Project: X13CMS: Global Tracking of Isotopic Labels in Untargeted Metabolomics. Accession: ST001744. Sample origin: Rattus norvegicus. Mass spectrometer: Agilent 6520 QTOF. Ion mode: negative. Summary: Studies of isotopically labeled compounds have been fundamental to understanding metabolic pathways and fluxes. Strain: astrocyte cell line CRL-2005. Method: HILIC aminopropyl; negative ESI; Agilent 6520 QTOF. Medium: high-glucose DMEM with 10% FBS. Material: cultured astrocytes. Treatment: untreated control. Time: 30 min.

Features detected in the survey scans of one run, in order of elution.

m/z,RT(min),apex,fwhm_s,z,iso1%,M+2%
826.398,20.73,2.5e3,80,-,-,-
968.317,20.74,3.9e3,22,-,-,-
856.373,20.76,2.8e3,83,-,-,-
850.428,20.76,2.5e3,6,-,-,-
36.967,20.77,1.0e4,309,-,-,-
882.359,20.77,3.5e3,48,-,-,-
911.344,20.77,2.6e3,47,-,-,-
676.507,20.79,7.5e3,89,1,63,-
970.295,20.79,4.5e3,81,1,59,-
1028.255,20.79,3.4e3,81,-,-,-
223.030,20.81,1.4e4,34,-,-,-
800.410,20.81,5.4e3,89,-,-,-
679.500,20.81,4.1e3,70,-,-,-
674.510,20.81,3.6e3,38,-,-,-
788.487,20.81,2.9e3,8,-,-,-
74.961,20.81,2.7e3,108,-,-,-
707.482,20.82,4.1e3,85,-,-,-
798.413,20.84,1.1e4,91,-,-,-
616.550,20.84,5.8e3,89,-,-,-
592.562,20.84,4.2e3,83,-,-,-
912.337,20.84,4.1e3,67,-,-,-
619.544,20.85,7.3e3,84,-,-,-
766.436,20.85,3.9e3,71,-,-,-
972.290,20.85,3.6e3,83,-,-,-
823.407,20.85,3.4e3,51,-,-,-
825.400,20.85,3.2e3,79,-,-,-
709.479,20.85,2.8e3,83,-,-,-
564.582,20.87,1.3e4,97,-,-,-
556.594,20.87,5.7e3,95,-,-,-
795.428,20.87,5.2e3,83,-,-,-
852.381,20.87,4.0e3,56,1,72,-
645.593,20.87,3.0e3,11,-,-,-
646.599,20.87,2.8e3,9,-,-,-
736.462,20.88,6.9e3,86,-,-,-
738.457,20.88,5.3e3,85,1,45,-
706.485,20.88,4.1e3,78,-,-,-
824.401,20.88,3.7e3,78,-,-,-
763.443,20.88,2.5e3,72,-,-,-
590.565,20.90,6.9e3,81,-,-,-
617.548,20.90,4.2e3,83,-,-,-
